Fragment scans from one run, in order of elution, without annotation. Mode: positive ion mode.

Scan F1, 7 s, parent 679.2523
337.1061|0.527 338.1103|0.086 365.1371|1.000 366.1399|0.260 367.1444|0.027

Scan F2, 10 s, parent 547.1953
233.0784|0.109 337.1050|1.000 338.1087|0.214 339.1140|0.022

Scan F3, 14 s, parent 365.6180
96.0456|0.104 126.0553|0.286 138.0542|1.000 139.0581|0.099 140.0676|0.094
143.0180|0.193 144.0660|0.416 145.0177|0.093 161.0289|0.269 168.0657|0.185
169.0340|0.088 173.0313|0.112 185.0300|0.122 187.0467|0.235 197.0267|0.101
203.0414|0.118 204.0854|0.128 215.0398|0.113 245.0521|0.373 262.0805|0.098
263.0608|0.514 265.0607|0.119

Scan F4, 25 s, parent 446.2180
86.0965|0.624 87.0997|0.044 132.1022|1.000 133.1051|0.069 149.0599|0.141

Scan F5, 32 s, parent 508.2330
105.0339|0.048 120.0809|0.972 121.0828|0.100 131.0487|0.031 149.0607|0.074
163.0762|0.172 164.0789|0.023 166.0868|1.000 167.0900|0.111

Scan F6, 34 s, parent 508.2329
120.0808|0.946 121.0837|0.111 131.0484|0.038 138.0532|0.031 149.0590|0.072
163.0763|0.122 166.0865|1.000 167.0898|0.076 168.0640|0.020 337.1058|0.050
365.1040|0.027

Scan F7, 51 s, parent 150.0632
77.0390|0.198 95.0493|0.316 96.0516|0.020 105.0347|1.000 106.0387|0.061
110.0839|0.021

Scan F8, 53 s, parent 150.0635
77.0386|0.228 78.0432|0.043 95.0484|0.342 105.0351|1.000 106.0375|0.121

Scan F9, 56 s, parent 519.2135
144.0802|0.026 146.0597|0.117 159.0917|0.039 188.0713|1.000 189.0745|0.128
205.0978|0.248 206.1018|0.037 230.1401|0.025

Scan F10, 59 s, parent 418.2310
86.0961|0.179 129.0683|0.105 143.0819|0.167 144.0818|0.112 146.0612|0.197
153.0648|0.071 159.0922|0.109 171.0769|0.202 187.1442|0.147 188.0724|1.000
188.1034|0.313 189.0758|0.124 198.0890|0.553 199.0915|0.070 205.0974|0.139
206.1002|0.095 216.0974|0.094 217.0751|0.089 233.0800|0.077 261.1101|0.070
266.1432|0.159 311.1694|0.103

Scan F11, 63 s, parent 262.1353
93.0715|0.193 103.0559|0.141 105.0323|0.133 105.0709|0.169 121.0653|0.860
122.0689|0.159 132.0876|0.131 262.1336|1.000

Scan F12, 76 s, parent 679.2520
337.0578|0.030 337.1063|0.474 338.1090|0.082 339.1129|0.022 365.1372|1.000
366.1405|0.231 367.1423|0.040

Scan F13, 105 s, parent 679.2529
337.1061|0.457 338.1107|0.096 339.1118|0.022 365.1374|1.000 366.1413|0.214
367.1438|0.033

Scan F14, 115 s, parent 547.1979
233.0795|0.129 337.1067|1.000 338.1093|0.143 339.1114|0.024

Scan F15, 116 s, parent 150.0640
77.0391|0.304 78.0409|0.033 91.0548|0.032 95.0495|0.322 96.0514|0.033
105.0360|1.000 106.0387|0.094

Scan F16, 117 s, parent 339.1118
86.0957|0.038 105.0338|0.269 109.0646|0.038 149.0160|0.046 154.9996|0.034
163.0760|0.188 167.0230|0.052 169.0235|0.033 233.0764|0.043 337.1057|1.000
339.1156|0.039

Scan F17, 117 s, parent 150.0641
77.0393|0.269 78.0430|0.029 95.0494|0.388 96.0513|0.021 105.0353|1.000
106.0387|0.065 150.0609|0.023

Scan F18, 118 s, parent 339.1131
105.0348|0.374 110.0712|0.042 121.0653|0.050 131.0025|0.070 149.0140|0.083
151.0063|0.062 163.0774|0.165 167.0263|0.042 169.0179|0.060 215.0201|0.048
233.0788|0.069 337.1066|1.000 339.1113|0.053

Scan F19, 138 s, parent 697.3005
121.0281|0.100 126.0558|0.104 167.0349|0.151 179.0349|0.157 186.0783|0.119
196.0609|0.092 197.0477|0.184 204.0876|0.183 214.0738|0.107 215.0593|0.098
219.1358|0.131 228.1344|0.170 256.0794|0.086 274.0941|1.000 275.0963|0.163
292.1046|0.280 329.1848|0.090 337.1067|0.124 428.2556|0.138 446.2624|0.294
447.2640|0.071 495.1801|0.067

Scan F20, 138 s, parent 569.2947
86.0972|0.030 164.1080|0.123 194.1187|0.020 196.1347|0.148 210.1136|0.064
212.1298|0.026 230.1403|0.057 245.1875|0.095 277.1932|0.058 323.1991|1.000
324.2020|0.195 325.2077|0.024 335.2002|0.024 353.2100|0.105 354.2145|0.033
371.2204|0.141 372.2231|0.030 389.2297|0.077 533.2740|0.050 551.2841|0.030

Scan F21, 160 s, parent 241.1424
83.0373|0.024 86.0981|0.041 91.0535|0.023 105.0369|0.076 109.0652|0.033
111.0330|0.119 119.0870|0.030 121.0656|0.033 126.0555|1.000 127.0587|0.071
149.0980|0.035 163.0786|0.033 215.0256|0.026 241.1426|0.173

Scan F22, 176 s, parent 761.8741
126.0556|0.224 138.0570|0.127 144.0671|0.109 166.0514|0.107 167.0350|0.144
168.0668|0.126 186.0770|0.306 196.0614|0.121 197.0469|0.229 204.0887|0.488
211.1460|0.128 213.1243|0.117 215.0578|0.082 256.0851|0.118 274.0940|1.000
275.0974|0.115 292.1061|0.219 650.3931|0.099 751.4421|0.150 752.4406|0.086
753.4226|0.198 754.4153|0.101

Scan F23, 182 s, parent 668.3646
164.1096|0.092 196.1350|0.261 199.1823|0.101 212.1305|0.078 230.1402|0.115
277.1934|0.685 278.1966|0.116 279.2068|0.101 289.1930|0.080 305.1881|0.345
306.1919|0.079 307.2028|0.213 309.1850|0.106 317.1890|0.100 325.2162|0.104
335.1995|0.148 343.2249|0.084 422.2681|1.000 423.2722|0.276 434.2689|0.207
452.2791|0.462 453.2832|0.126

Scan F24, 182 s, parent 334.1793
86.0972|0.039 105.0344|0.220 105.0695|0.021 130.0664|0.058 132.0461|0.034
149.0607|1.000 150.0642|0.077 157.0777|0.036 158.0632|0.083 159.0930|0.027
173.1317|0.031 175.0882|0.141 176.1176|0.026 203.0852|0.039 204.0698|0.031
221.0950|0.080

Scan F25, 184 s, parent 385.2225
86.0977|0.897 129.1027|0.113 132.1031|0.529 140.1191|0.475 166.0997|1.000
168.1151|0.828 169.1174|0.152 182.1565|0.146 183.1262|0.127 194.0954|0.121
211.1205|0.632 228.1640|0.164 235.0871|0.135 245.1891|0.120 254.1281|0.327
254.1883|0.759 255.1744|0.367 279.1837|0.229 282.1830|0.305 325.1912|0.743
383.2059|0.125 385.2199|0.130

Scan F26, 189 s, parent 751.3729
126.0558|0.209 138.0561|1.000 139.0592|0.087 144.0666|0.101 168.0672|0.663
169.0698|0.065 181.0996|0.075 186.0778|0.354 199.1088|0.092 204.0889|0.672
205.0918|0.062 294.1844|0.121 312.1951|0.100 366.1429|0.489 367.1458|0.071
425.2792|0.051 426.2379|0.102 520.3559|0.050 527.2868|0.052 528.2772|0.052
545.2973|0.802 546.2991|0.232

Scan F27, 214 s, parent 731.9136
70.0671|0.091 110.0728|0.071 155.0938|0.073 183.1498|0.130 194.0830|0.076
211.1459|0.124 213.1252|0.341 214.1273|0.070 215.1416|1.000 216.1450|0.131
245.1012|0.114 266.1255|0.138 282.1864|0.132 286.1790|0.146 308.1890|0.092
320.1682|0.076 358.1872|0.068 379.2115|0.135 420.2278|0.071 429.1581|0.083
445.1941|0.100 542.2781|0.190

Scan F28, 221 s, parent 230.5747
77.0396|0.086 95.0502|0.114 100.9925|0.025 105.0350|1.000 106.0386|0.107
117.0022|0.022 119.0027|0.025 145.0189|0.021 149.0613|0.493 150.0651|0.065
160.9932|0.117 163.0303|0.065 179.0037|0.315 180.0067|0.023 181.0409|0.031
197.0145|0.507 198.0179|0.044 215.0255|0.764 216.0290|0.066

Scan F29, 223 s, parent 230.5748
77.0394|0.071 95.0502|0.103 100.9922|0.024 105.0351|1.000 106.0381|0.113
145.0189|0.031 149.0615|0.487 150.0645|0.072 160.9934|0.121 163.0298|0.049
179.0043|0.251 181.0392|0.030 197.0149|0.479 198.0178|0.049 215.0257|0.687
216.0295|0.066

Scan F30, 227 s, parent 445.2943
89.0610|0.129 103.0396|0.022 121.0653|0.021 133.0872|0.149 177.1150|0.060
233.0813|1.000 234.0840|0.141 251.0828|0.027 277.0995|0.026 301.0987|0.021

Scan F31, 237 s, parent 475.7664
73.0296|0.043 89.0605|0.360 99.0447|0.156 101.0243|0.070 102.0684|0.075
124.0828|0.076 133.0874|0.405 144.0787|0.086 145.0511|1.000 146.0549|0.081
155.1014|0.047 166.0937|0.046 174.0758|0.096 177.1142|0.193 196.0882|0.068
218.1033|0.045 221.1407|0.053 233.0743|0.048 246.0975|0.054 251.0846|0.051
277.0983|0.050 299.1428|0.078

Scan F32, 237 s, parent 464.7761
73.0285|0.034 80.0554|0.040 87.0443|0.028 89.0600|0.330 99.0452|0.161
101.0239|0.087 102.0698|0.089 110.0709|0.022 111.0754|0.023 124.0827|0.076
131.0721|0.023 133.0877|0.383 134.0917|0.029 144.0796|0.035 145.0515|1.000
146.0554|0.073 146.0961|0.032 155.1018|0.035 177.1150|0.148 189.0800|0.038
221.1395|0.031 233.1032|0.035

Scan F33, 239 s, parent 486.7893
73.0287|0.035 80.0562|0.031 87.0455|0.035 89.0604|0.248 99.0453|0.134
101.0243|0.069 102.0686|0.078 111.0737|0.023 124.0821|0.061 133.0875|0.386
134.0901|0.022 144.0787|0.036 145.0513|1.000 146.0543|0.057 146.0961|0.024
155.1007|0.033 177.1146|0.163 189.0780|0.034 221.1407|0.029 233.1053|0.059
277.1364|0.035

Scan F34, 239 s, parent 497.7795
80.0548|0.037 87.0448|0.045 89.0607|0.306 99.0448|0.106 101.0249|0.057
102.0687|0.068 124.0829|0.055 133.0875|0.401 144.0792|0.099 145.0514|1.000
146.0551|0.075 146.0964|0.035 166.0925|0.045 174.0748|0.070 177.1147|0.224
196.0886|0.069 221.1416|0.064 224.0835|0.046 233.1052|0.060 246.0967|0.041
268.1109|0.036 269.0984|0.109

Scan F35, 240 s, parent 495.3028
87.0459|0.044 89.0610|0.297 99.0446|0.134 101.0247|0.060 102.0689|0.073
124.0821|0.075 133.0875|0.429 144.0787|0.087 145.0511|1.000 146.0541|0.059
155.1014|0.043 166.0921|0.047 174.0755|0.079 177.1146|0.252 196.0880|0.076
218.1014|0.050 221.1417|0.058 224.0843|0.043 233.1044|0.066 246.0970|0.063
269.0987|0.117 277.0989|0.046

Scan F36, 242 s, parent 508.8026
73.0289|0.044 80.0552|0.041 87.0448|0.034 89.0605|0.329 99.0451|0.122
101.0244|0.064 102.0690|0.090 124.0818|0.064 131.0710|0.021 133.0876|0.365
134.0918|0.022 144.0789|0.036 145.0512|1.000 146.0541|0.069 146.0959|0.038
155.1022|0.036 177.1146|0.169 189.0786|0.031 221.1414|0.033 233.1050|0.053
277.1315|0.025

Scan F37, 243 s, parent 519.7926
87.0451|0.041 89.0606|0.270 99.0448|0.103 101.0241|0.060 102.0683|0.056
124.0818|0.073 133.0876|0.413 144.0789|0.098 145.0514|1.000 146.0551|0.076
146.0960|0.038 155.1009|0.040 166.0920|0.059 174.0753|0.060 177.1147|0.212
196.0882|0.056 221.1400|0.051 224.0845|0.041 233.1052|0.061 246.0981|0.043
268.1102|0.039 277.1310|0.035

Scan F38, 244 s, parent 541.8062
89.0606|0.271 99.0449|0.092 101.0241|0.039 102.0690|0.059 124.0823|0.073
133.0875|0.467 144.0791|0.109 145.0513|1.000 146.0547|0.070 146.0953|0.033
155.1024|0.041 166.0925|0.089 174.0754|0.047 177.1144|0.249 189.0777|0.050
196.0889|0.038 221.1409|0.079 224.0837|0.032 233.1044|0.073 246.0975|0.040
268.1118|0.035 277.1301|0.038

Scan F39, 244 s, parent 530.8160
73.0291|0.026 80.0552|0.031 87.0444|0.048 89.0608|0.286 99.0450|0.117
101.0247|0.053 102.0693|0.077 124.0820|0.087 133.0876|0.438 134.0916|0.025
144.0788|0.040 145.0514|1.000 146.0551|0.063 146.0959|0.044 155.1017|0.049
177.1142|0.192 189.0775|0.040 221.1412|0.034 233.1045|0.062 277.1322|0.036
481.2647|0.022

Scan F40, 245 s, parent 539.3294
87.0450|0.042 89.0606|0.292 99.0449|0.107 102.0691|0.064 124.0825|0.066
133.0876|0.503 144.0788|0.108 145.0515|1.000 146.0554|0.065 146.0965|0.036
155.1019|0.053 166.0926|0.070 174.0753|0.061 177.1141|0.264 189.0788|0.053
196.0880|0.061 221.1417|0.071 224.0836|0.040 233.1057|0.070 246.0973|0.045
268.1101|0.041 277.1311|0.042

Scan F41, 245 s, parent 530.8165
73.0293|0.037 80.0554|0.038 87.0453|0.044 89.0608|0.338 99.0451|0.118
101.0243|0.071 102.0685|0.099 124.0826|0.076 131.0713|0.025 133.0877|0.413
144.0772|0.029 145.0514|1.000 146.0545|0.081 146.0958|0.042 155.1021|0.045
166.0924|0.023 177.1146|0.148 189.0780|0.036 221.1405|0.032 233.1053|0.049
277.1339|0.039 481.2677|0.025

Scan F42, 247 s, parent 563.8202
89.0605|0.290 99.0451|0.086 101.0239|0.043 102.0685|0.066 124.0824|0.069
133.0876|0.454 144.0791|0.127 145.0513|1.000 146.0550|0.074 146.0959|0.044
155.1015|0.053 166.0923|0.089 174.0757|0.044 177.1147|0.259 188.1065|0.047
189.0781|0.049 196.0886|0.036 221.1416|0.079 233.1051|0.070 246.0983|0.037
277.1326|0.043 337.1080|0.037

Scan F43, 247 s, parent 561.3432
87.0447|0.043 89.0606|0.269 99.0454|0.087 102.0690|0.075 124.0822|0.072
133.0876|0.507 144.0788|0.105 145.0513|1.000 146.0552|0.080 146.0956|0.054
155.1017|0.069 166.0922|0.081 174.0749|0.049 177.1145|0.260 189.0786|0.050
196.0880|0.040 221.1409|0.094 224.0832|0.040 233.1051|0.079 246.0965|0.049
277.1314|0.041 337.1075|0.070

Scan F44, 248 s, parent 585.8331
87.0450|0.039 89.0605|0.311 99.0452|0.087 102.0690|0.062 124.0823|0.065
133.0876|0.516 134.0908|0.038 144.0788|0.163 145.0514|1.000 146.0546|0.076
146.0961|0.049 155.1014|0.048 166.0926|0.097 174.0751|0.038 177.1149|0.285
188.1059|0.059 189.0782|0.060 196.0883|0.039 221.1419|0.082 233.1049|0.074
268.1098|0.038 277.1317|0.050

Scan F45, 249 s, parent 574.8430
73.0300|0.029 80.0560|0.035 87.0446|0.045 89.0605|0.302 99.0452|0.094
101.0242|0.050 102.0686|0.095 124.0828|0.095 133.0875|0.517 134.0911|0.028
144.0792|0.052 145.0515|1.000 146.0550|0.061 146.0958|0.054 155.1015|0.060
166.0926|0.027 177.1146|0.248 189.0779|0.044 221.1416|0.065 233.1057|0.072
277.1329|0.030 365.1395|0.059

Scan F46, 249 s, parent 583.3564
89.0607|0.329 99.0452|0.081 101.0245|0.040 102.0688|0.075 124.0827|0.071
133.0876|0.521 144.0795|0.137 145.0514|1.000 146.0553|0.069 146.0959|0.051
155.1010|0.073 166.0925|0.090 174.0753|0.043 177.1147|0.300 188.1060|0.042
189.0784|0.050 196.0895|0.037 221.1414|0.085 233.1049|0.090 246.0971|0.049
268.1099|0.039 277.1317|0.052

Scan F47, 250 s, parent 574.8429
80.0551|0.036 87.0445|0.048 89.0608|0.336 99.0445|0.102 101.0246|0.039
102.0686|0.076 124.0814|0.082 133.0875|0.500 134.0917|0.039 144.0783|0.040
145.0510|1.000 146.0541|0.067 146.0958|0.049 155.1010|0.058 177.1147|0.224
189.0773|0.067 221.1407|0.074 233.1041|0.086 337.1095|0.057 365.1403|0.232
366.1462|0.037 525.2953|0.034

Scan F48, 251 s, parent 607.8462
87.0450|0.037 89.0603|0.267 99.0450|0.072 101.0241|0.042 102.0686|0.060
124.0821|0.081 133.0875|0.502 134.0908|0.040 144.0790|0.151 145.0513|1.000
146.0546|0.070 146.0957|0.041 155.1014|0.060 166.0926|0.108 177.1147|0.282
188.1060|0.061 189.0781|0.058 221.1414|0.088 233.1047|0.089 246.0972|0.037
268.1114|0.044 277.1313|0.048

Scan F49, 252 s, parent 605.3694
73.0284|0.039 80.0554|0.055 87.0452|0.048 89.0609|0.349 99.0451|0.102
101.0242|0.047 102.0690|0.087 124.0819|0.160 133.0877|0.606 144.0787|0.107
145.0513|1.000 146.0538|0.051 146.0954|0.063 155.1010|0.067 166.0917|0.092
177.1143|0.272 188.1078|0.042 189.0798|0.047 199.1281|0.045 221.1412|0.081
233.1045|0.071 569.3228|0.038

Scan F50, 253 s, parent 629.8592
87.0452|0.046 89.0604|0.324 99.0449|0.084 101.0239|0.041 102.0692|0.075
124.0823|0.087 131.0719|0.035 133.0876|0.525 134.0907|0.039 144.0788|0.139
145.0514|1.000 146.0544|0.064 146.0954|0.046 155.1015|0.051 166.0927|0.099
177.1144|0.260 188.1059|0.065 189.0779|0.055 221.1410|0.085 233.1049|0.091
246.0972|0.033 277.1311|0.049

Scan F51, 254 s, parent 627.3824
87.0447|0.042 89.0607|0.339 99.0455|0.059 102.0689|0.079 124.0815|0.073
133.0876|0.582 144.0787|0.102 145.0514|1.000 146.0547|0.067 146.0961|0.066
155.1015|0.076 166.0925|0.099 177.1147|0.301 188.1055|0.056 189.0778|0.047
199.1288|0.043 210.1200|0.040 221.1411|0.102 233.1056|0.081 246.0972|0.041
268.1113|0.039 277.1319|0.064

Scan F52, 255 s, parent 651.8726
87.0448|0.038 89.0603|0.323 99.0447|0.076 101.0241|0.043 102.0690|0.061
124.0822|0.082 133.0873|0.522 144.0786|0.134 145.0511|1.000 146.0546|0.076
146.0958|0.047 155.1010|0.047 166.0919|0.116 177.1142|0.261 188.1055|0.068
189.0774|0.057 221.1414|0.089 233.1051|0.094 277.1313|0.069 335.1872|0.041
337.1080|0.447 338.1117|0.096

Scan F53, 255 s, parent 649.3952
87.0449|0.046 89.0605|0.273 99.0449|0.067 102.0683|0.083 124.0820|0.086
133.0872|0.531 144.0785|0.138 145.0511|1.000 146.0535|0.058 146.0961|0.047
155.1016|0.071 166.0916|0.102 177.1139|0.302 188.1046|0.057 189.0787|0.064
199.1279|0.044 221.1402|0.104 233.1049|0.092 277.1310|0.060 335.1859|0.056
337.1083|0.522 338.1108|0.098

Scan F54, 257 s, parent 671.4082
80.0551|0.032 87.0447|0.038 89.0606|0.294 99.0447|0.070 101.0248|0.031
102.0690|0.053 124.0816|0.063 131.0720|0.037 133.0871|0.585 144.0787|0.140
145.0510|1.000 146.0548|0.068 146.0952|0.070 155.1022|0.066 166.0925|0.102
177.1148|0.300 188.1044|0.041 189.0779|0.068 199.1278|0.034 221.1414|0.096
233.1044|0.097 277.1312|0.059

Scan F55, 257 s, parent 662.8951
80.0553|0.036 87.0449|0.044 89.0604|0.319 99.0443|0.063 101.0232|0.033
102.0690|0.076 124.0823|0.084 131.0724|0.038 133.0872|0.548 134.0903|0.036
144.0785|0.056 145.0510|1.000 146.0541|0.055 146.0952|0.059 155.1007|0.085
175.0984|0.034 177.1144|0.263 189.0779|0.074 199.1279|0.038 221.1423|0.098
233.1042|0.092 277.1306|0.073

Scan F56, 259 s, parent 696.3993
80.0561|0.041 87.0457|0.046 89.0605|0.329 99.0450|0.075 101.0245|0.041
102.0686|0.080 124.0813|0.139 133.0871|0.599 134.0902|0.046 144.0788|0.104
145.0507|1.000 146.0537|0.056 146.0950|0.073 155.1000|0.069 166.0925|0.085
177.1137|0.315 188.1053|0.064 189.0782|0.069 199.1279|0.042 221.1401|0.092
233.1046|0.108 277.1309|0.074

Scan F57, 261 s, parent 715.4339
87.0441|0.037 89.0606|0.380 99.0440|0.054 102.0682|0.051 124.0816|0.095
131.0721|0.038 133.0869|0.647 144.0788|0.099 145.0509|1.000 146.0544|0.055
146.0948|0.062 155.1013|0.110 166.0915|0.112 177.1138|0.317 188.1051|0.064
189.0776|0.076 199.1281|0.049 204.0896|0.054 221.1400|0.102 233.1033|0.085
265.1672|0.050 277.1291|0.078

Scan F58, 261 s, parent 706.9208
89.0602|0.397 99.0457|0.091 102.0683|0.095 124.0835|0.055 133.0874|0.659
134.0893|0.067 144.0791|0.078 145.0507|1.000 146.0549|0.067 146.0953|0.074
155.1022|0.086 166.0919|0.061 175.0976|0.046 177.1136|0.386 189.0785|0.090
199.1257|0.050 221.1410|0.097 233.1046|0.135 265.1689|0.044 277.1310|0.083
365.1379|0.280 366.1463|0.054

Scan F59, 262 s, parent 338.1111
95.0600|0.170 105.0349|0.212 112.0399|0.192 119.0869|0.182 121.0663|0.187
130.0654|0.372 137.0976|0.205 143.0891|0.187 146.0963|0.205 149.0138|0.160
159.1169|0.167 167.0714|0.840 176.0697|0.356 273.1010|0.178 274.2189|0.215
290.1721|0.155 318.2452|0.182 320.2305|0.184 335.1855|0.304 336.1894|0.790
336.2556|1.000 338.1110|0.574

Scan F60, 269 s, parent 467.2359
163.0878|0.145 183.0967|0.221 186.1141|0.215 211.0937|0.219 221.1660|0.218
236.1775|0.207 238.1936|0.126 239.0867|0.867 251.1754|0.129 261.1103|0.125
264.1739|0.499 264.2463|0.158 292.2407|1.000 293.2437|0.227 320.2352|0.878
321.2390|0.190 336.1939|0.177 421.2842|0.534 422.2856|0.138 449.2794|0.672
450.2821|0.167 465.2869|0.106

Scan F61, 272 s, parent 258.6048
77.0388|0.021 95.0495|0.041 105.0338|1.000 106.0375|0.114 160.9918|0.075
163.0767|0.408 164.0808|0.027 179.0017|0.156 191.0592|0.026 197.0128|0.282
198.0156|0.032 211.0295|0.023 215.0244|0.436 216.0284|0.046 233.0340|0.030

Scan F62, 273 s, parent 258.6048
95.0495|0.050 105.0338|1.000 106.0371|0.109 151.0288|0.027 160.9927|0.058
163.0766|0.411 164.0802|0.060 179.0029|0.139 197.0144|0.275 211.0284|0.025
215.0249|0.348 216.0266|0.028

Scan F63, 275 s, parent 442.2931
105.0706|0.044 117.0915|0.030 125.0964|0.021 127.0795|0.023 149.0616|0.026
151.1146|0.023 184.1342|1.000 185.1364|0.080 186.1496|0.051 212.0723|0.113
215.0250|0.037 228.1024|0.029 255.1177|0.082 261.1127|0.032 293.2082|0.022
297.2204|0.029 298.1837|0.034 322.1709|0.023 325.2105|0.021 439.2384|0.026
440.2815|0.021 442.2957|0.126

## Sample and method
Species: Homo sapiens
Instrument: maXis
Preparation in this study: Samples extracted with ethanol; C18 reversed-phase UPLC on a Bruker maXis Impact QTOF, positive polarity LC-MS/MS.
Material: feces
Method: C18 RP-UPLC maXis Impact positive mode
Clinical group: healthy late preterm infant
